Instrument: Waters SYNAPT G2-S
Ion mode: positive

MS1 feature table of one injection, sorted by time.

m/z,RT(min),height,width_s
121.967,3.40,2.1e2,5
209.971,3.40,1.6e2,9
317.034,3.40,1.2e2,8
96.968,3.40,6.8e1,7
152.050,3.42,1.2e2,7
269.908,3.42,1.5e2,7
155.969,3.43,2.8e2,3
275.876,3.43,2.3e2,5
302.805,3.43,1.9e2,6
115.959,3.43,1.6e2,18
413.244,3.43,1.6e2,6
191.135,3.45,2.3e2,10
118.082,3.45,2.1e2,5
105.029,3.45,1.6e2,4
150.909,3.45,1.4e2,3
219.888,3.45,1.3e2,9
293.842,3.45,9.1e1,6
139.957,3.46,1.2e2,9
290.845,3.46,8.4e1,5
217.095,3.46,7.9e1,7
101.961,3.47,1.8e2,14
141.928,3.47,9.5e1,7
149.901,3.47,5.9e1,5
124.951,3.47,3.4e2,9
217.850,3.47,3.0e2,3
100.928,3.47,2.4e2,10
98.967,3.47,1.9e2,10
191.911,3.47,1.6e2,3
258.872,3.47,1.3e2,5
392.802,3.47,1.2e2,5
201.876,3.47,1.0e2,9
183.104,3.48,2.9e2,2
210.925,3.48,1.4e2,5
318.778,3.48,1.1e2,7
149.017,3.49,2.7e2,2
234.850,3.49,7.6e1,5
143.953,3.50,2.7e2,12
114.966,3.50,2.3e2,4
131.077,3.50,1.5e2,11
330.802,3.50,9.6e1,8
194.109,3.51,4.4e2,7
218.920,3.51,2.2e2,9
122.055,3.51,1.4e2,11
154.960,3.51,1.4e2,21
348.055,3.51,1.2e2,10
195.921,3.51,1.0e2,5
208.935,3.52,2.4e2,9
247.881,3.52,2.3e2,11
209.973,3.52,2.2e2,6
150.909,3.52,1.2e2,12
328.863,3.52,8.8e1,6
120.008,3.52,8.2e1,6
145.950,3.52,8.1e1,9
137.959,3.58,3.5e2,12
295.823,3.58,1.9e2,8
302.810,3.58,1.4e2,10
201.858,3.58,1.4e2,6
413.251,3.58,1.8e2,12
111.088,3.58,1.6e2,7
152.052,3.58,1.4e2,8
269.901,3.58,1.4e2,8
143.975,3.58,1.4e2,10
168.945,3.58,8.8e1,8
167.910,3.59,2.4e2,8
166.952,3.59,1.9e2,8
429.221,3.59,1.5e2,30
160.957,3.59,1.4e2,7
141.929,3.59,1.2e2,17
193.909,3.59,1.1e2,8
272.866,3.59,9.8e1,12
70.939,3.59,7.9e1,7
136.925,3.61,6.7e2,34
142.955,3.61,1.7e2,8
214.908,3.62,3.0e2,10
177.120,3.62,2.1e2,5
169.900,3.62,2.0e2,10
179.983,3.62,1.6e2,13
199.172,3.62,1.6e2,16
151.916,3.64,1.6e2,18
158.966,3.64,1.1e2,8
93.970,3.64,6.7e1,9
218.917,3.64,2.7e2,5
140.955,3.64,2.3e2,5
149.019,3.64,2.2e2,5
210.927,3.64,2.1e2,4
98.981,3.64,1.9e2,10
145.925,3.64,1.8e2,4
102.009,3.66,4.4e2,4
223.898,3.66,2.3e2,4
197.119,3.66,1.3e2,17
191.933,3.66,4.0e2,23
184.915,3.66,1.6e2,11
161.089,3.66,1.5e2,11
112.963,3.66,9.7e1,7
328.866,3.66,8.1e1,5
246.852,3.68,7.2e2,21
193.898,3.68,3.1e2,5
178.903,3.68,8.1e1,5
125.981,3.69,2.2e2,13
177.950,3.69,1.9e2,4
688.131,3.69,9.8e1,6
175.913,3.70,2.9e2,7
185.915,3.70,1.8e2,12
281.088,3.70,1.4e2,6
242.870,3.70,8.8e1,6
260.875,3.71,1.8e2,10
217.095,3.71,1.4e2,7
229.131,3.71,1.3e2,9
157.997,3.71,1.2e2,7
70.939,3.71,1.2e2,11
140.086,3.71,1.2e2,9
73.934,3.71,9.7e1,9
140.990,3.71,9.5e1,6
122.054,3.71,7.8e1,9
140.063,3.71,1.2e2,8
92.963,3.71,9.8e1,6
428.016,3.71,7.3e1,8
100.928,3.73,2.6e2,10
105.029,3.73,1.0e2,4
218.919,3.74,2.6e2,9
201.879,3.74,2.3e2,9
138.958,3.74,2.1e2,16
98.966,3.74,1.9e2,12
200.136,3.74,1.5e2,18
186.948,3.74,1.2e2,11
260.924,3.74,9.5e1,9
195.905,3.77,5.3e2,10
145.923,3.77,1.1e2,7
90.974,3.77,1.1e2,11
117.930,3.79,3.8e2,16
392.094,3.79,1.7e2,12
348.057,3.79,1.6e2,5
115.975,3.79,1.0e2,14
191.926,3.80,1.5e2,7
210.926,3.80,1.4e2,8
262.852,3.80,1.3e2,5
102.950,3.80,1.2e2,8
115.959,3.81,2.7e2,7
98.969,3.81,2.2e2,6
136.070,3.81,1.5e2,15
181.918,3.81,1.1e2,7
131.075,3.81,1.1e2,6
199.940,3.81,9.1e1,7
131.924,3.82,2.5e2,29
165.976,3.82,1.5e2,10
120.006,3.82,1.4e2,12
171.141,3.84,2.8e2,4
207.975,3.84,1.3e2,10
179.983,3.84,2.5e2,9
140.956,3.84,2.3e2,4
139.958,3.84,1.8e2,5
128.966,3.84,9.7e1,9
214.908,3.85,3.6e2,10
275.879,3.85,1.3e2,6
392.799,3.85,1.2e2,4
187.916,3.85,1.2e2,13
298.865,3.85,1.1e2,4
318.777,3.85,9.8e1,4
213.879,3.86,3.2e2,4
100.953,3.86,3.1e2,19
189.927,3.86,1.4e2,7
114.978,3.86,1.2e2,5
195.114,3.86,9.8e1,12
302.845,3.86,9.0e1,5
155.968,3.87,2.9e2,4
182.954,3.87,2.8e2,4
156.035,3.87,2.5e2,4
136.056,3.88,3.2e2,14
302.805,3.88,2.2e2,4
181.979,3.88,1.7e2,8
152.897,3.90,1.8e2,4
210.923,3.90,2.6e2,7
80.942,3.90,1.2e2,9
206.907,3.90,8.5e1,4
275.869,3.90,8.4e1,8
301.064,3.91,1.3e2,7
268.900,3.92,2.3e2,8
138.967,3.92,2.0e2,6
142.956,3.92,2.0e2,6
150.909,3.92,1.4e2,17
105.029,3.92,1.2e2,6
177.119,3.94,1.1e2,8
100.928,3.95,2.9e2,5
141.928,3.95,2.3e2,5
101.961,3.98,2.3e2,6
130.003,3.98,1.8e2,12
183.105,3.98,1.8e2,6
114.943,3.98,1.6e2,6
191.908,3.98,1.3e2,4
269.907,3.98,1.1e2,7
98.981,3.99,2.0e2,8
138.960,3.99,1.6e2,6
247.882,3.99,1.5e2,5
199.173,3.99,1.4e2,7
259.843,3.99,6.1e1,7
114.961,4.00,2.5e2,17
223.896,4.00,1.5e2,12
183.957,4.00,1.2e2,4
131.077,4.00,1.1e2,7
280.086,4.01,5.9e2,9
